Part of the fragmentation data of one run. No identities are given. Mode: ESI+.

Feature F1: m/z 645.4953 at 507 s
mz,intensity
133.088,999
134.090,276
145.053,187
165.091,190
169.197,235
177.112,685
221.135,194
233.101,218
257.255,251
291.233,199
561.398,220
627.468,280
628.451,220
645.495,240

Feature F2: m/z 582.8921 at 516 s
mz,intensity
102.068,355
133.088,999
144.075,591
166.092,263
177.111,615
188.101,280
333.187,521
378.216,330
413.289,280

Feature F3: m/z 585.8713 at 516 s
mz,intensity
133.087,69
144.078,90
166.090,74
289.167,49
309.274,68
333.190,89
582.859,44
585.872,999

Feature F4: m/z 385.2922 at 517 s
mz,intensity
297.278,153
298.282,41
324.326,95
385.292,999

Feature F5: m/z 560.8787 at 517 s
mz,intensity
131.069,256
133.088,999
134.090,301
144.076,586
165.093,222
177.113,519
199.091,216
221.138,405
289.163,346
333.188,391
377.211,511
421.238,252
435.210,230
463.294,224

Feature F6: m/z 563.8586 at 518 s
mz,intensity
133.086,59
144.077,85
166.094,50
178.118,56
188.101,54
282.281,44
333.185,98
377.213,59
463.305,47
560.851,46
561.393,171
563.857,999

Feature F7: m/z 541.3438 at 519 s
mz,intensity
133.086,40
144.077,33
166.088,21
177.113,24
221.139,15
283.262,24
289.158,32
333.190,47
334.190,20
340.319,31
377.214,31
419.226,18
421.240,21
435.213,16
525.282,17
538.329,19
538.839,30
541.344,999

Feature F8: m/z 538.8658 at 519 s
mz,intensity
102.066,267
123.116,262
133.088,909
135.094,294
144.076,748
166.092,500
177.113,750
262.133,255
283.266,278
289.161,459
333.183,999
340.320,893
375.202,296
377.213,439
399.267,312
435.227,285
525.280,258

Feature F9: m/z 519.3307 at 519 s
mz,intensity
133.085,36
134.091,18
144.079,34
162.991,24
166.088,21
177.112,37
188.104,39
289.160,25
333.187,68
359.207,27
375.196,39
377.212,25
413.291,37
516.325,34
516.823,35
517.368,109
519.329,999

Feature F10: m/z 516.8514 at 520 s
mz,intensity
102.069,175
133.087,999
144.075,618
166.090,483
177.113,449
188.105,234
221.135,137
289.166,245
333.192,254
375.198,151
377.211,508
378.220,181
419.231,158
421.244,154
429.280,116
443.302,155
481.254,168
494.309,152

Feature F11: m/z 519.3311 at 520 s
mz,intensity
117.090,25
131.067,14
133.087,78
144.076,27
166.090,19
177.113,44
188.103,16
199.093,14
221.140,29
282.278,20
333.190,46
375.203,18
377.217,18
378.213,16
399.273,14
419.217,15
465.260,17
507.280,17
516.319,38
516.825,24
517.369,106
519.329,999

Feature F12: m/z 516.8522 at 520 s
mz,intensity
102.067,266
133.088,999
134.088,176
144.079,652
166.090,426
177.113,537
188.106,284
221.141,281
261.223,231
289.162,268
305.156,208
333.189,483
375.194,221
377.218,521
419.222,459
421.241,303
463.257,205

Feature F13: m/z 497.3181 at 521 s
mz,intensity
133.087,82
144.079,33
166.091,37
177.114,70
188.103,18
289.164,57
333.190,39
347.158,22
377.214,33
419.222,36
472.289,18
481.255,23
494.313,62
494.813,41
497.318,999

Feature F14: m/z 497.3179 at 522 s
mz,intensity
133.087,41
144.078,44
166.089,15
177.113,39
221.139,21
289.160,18
333.186,42
377.216,26
378.219,15
419.220,38
420.230,16
421.236,21
437.239,27
443.291,17
463.236,15
481.260,37
494.308,59
494.813,62
495.319,20
495.811,16
497.317,999

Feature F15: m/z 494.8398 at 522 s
mz,intensity
133.086,999
144.077,514
166.090,438
177.113,803
188.101,159
217.099,154
221.136,186
233.074,150
282.282,181
289.162,285
333.188,719
375.198,243
377.211,249
419.220,409
427.216,163
443.296,138
463.242,159
481.258,197

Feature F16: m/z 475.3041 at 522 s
mz,intensity
133.087,45
144.078,64
166.092,56
177.113,51
238.165,27
282.278,166
289.157,27
311.294,120
312.292,67
333.186,28
472.290,27
472.798,43
473.346,184
473.793,28
475.305,999

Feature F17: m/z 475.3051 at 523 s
mz,intensity
133.087,49
144.076,63
177.110,40
199.095,20
282.279,149
283.282,31
289.163,22
311.293,109
312.298,39
333.187,53
377.214,35
472.299,39
472.794,34
473.345,94
475.304,999

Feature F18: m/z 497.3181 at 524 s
mz,intensity
144.079,83
166.091,73
177.110,70
333.183,77
481.266,65
497.315,999

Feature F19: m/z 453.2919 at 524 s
mz,intensity
133.086,33
144.076,40
177.112,55
184.045,39
289.164,40
370.297,35
371.301,37
377.210,72
450.278,33
450.786,46
451.282,45
453.291,999

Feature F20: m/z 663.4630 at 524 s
mz,intensity
663.463,999

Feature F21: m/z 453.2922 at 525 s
mz,intensity
133.084,82
144.078,37
369.297,38
370.301,92
371.302,51
377.216,36
428.780,34
450.787,52
451.289,52
453.292,999

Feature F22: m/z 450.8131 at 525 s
mz,intensity
133.087,94
144.076,44
177.111,69
233.068,39
277.099,58
333.188,101
369.297,999
370.298,300
371.302,43
375.201,38
377.215,73
393.200,40
428.265,51

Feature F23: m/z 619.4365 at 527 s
mz,intensity
619.436,999

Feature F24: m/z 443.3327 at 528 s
mz,intensity
309.279,172
310.284,30
311.294,38
443.333,999

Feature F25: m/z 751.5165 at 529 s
mz,intensity
751.516,999

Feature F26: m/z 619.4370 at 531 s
mz,intensity
133.088,22
619.437,999

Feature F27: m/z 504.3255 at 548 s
mz,intensity
133.085,98
177.112,112
333.186,57
377.215,80
463.260,54
481.267,67
501.822,64
504.325,999

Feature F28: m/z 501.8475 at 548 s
mz,intensity
133.087,999
144.079,655
177.112,701
221.141,287
233.064,436
333.186,506
377.208,519
421.230,277
499.357,274

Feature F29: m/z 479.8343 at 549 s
mz,intensity
133.088,959
144.078,772
166.090,350
177.111,999
178.114,313
221.140,382
333.189,485
347.168,390
377.211,554
419.226,626
421.240,347

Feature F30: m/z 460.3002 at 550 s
mz,intensity
144.080,153
166.089,75
377.221,89
457.293,135
457.796,98
460.301,999

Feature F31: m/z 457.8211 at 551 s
mz,intensity
133.087,643
166.092,268
309.279,999
310.276,368
333.182,266
427.307,266
437.238,282
455.295,257

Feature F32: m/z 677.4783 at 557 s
mz,intensity
677.477,999

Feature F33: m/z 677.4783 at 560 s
mz,intensity
144.075,9
677.480,999

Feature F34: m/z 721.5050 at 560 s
mz,intensity
721.504,999

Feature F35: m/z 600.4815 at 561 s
mz,intensity
215.129,831
216.133,157
311.293,999
312.296,185
600.482,261

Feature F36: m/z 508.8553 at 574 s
mz,intensity
133.086,999
144.076,632
166.089,284
177.113,676
221.133,407
333.188,313
377.209,463

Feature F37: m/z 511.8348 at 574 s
mz,intensity
133.086,132
166.086,103
397.265,99
511.832,999

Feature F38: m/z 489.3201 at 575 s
mz,intensity
133.089,41
144.076,43
177.110,143
289.157,44
333.184,46
377.218,63
481.260,64
486.313,45
489.320,999

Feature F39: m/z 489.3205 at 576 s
mz,intensity
133.085,122
144.079,105
177.113,118
221.138,61
333.186,70
375.201,52
377.216,118
481.252,52
489.317,999

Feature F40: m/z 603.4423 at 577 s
mz,intensity
601.388,54
603.443,999

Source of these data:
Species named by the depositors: Homo sapiens
Instrument: maXis
Sample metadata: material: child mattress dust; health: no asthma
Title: Mattress Dust
Repository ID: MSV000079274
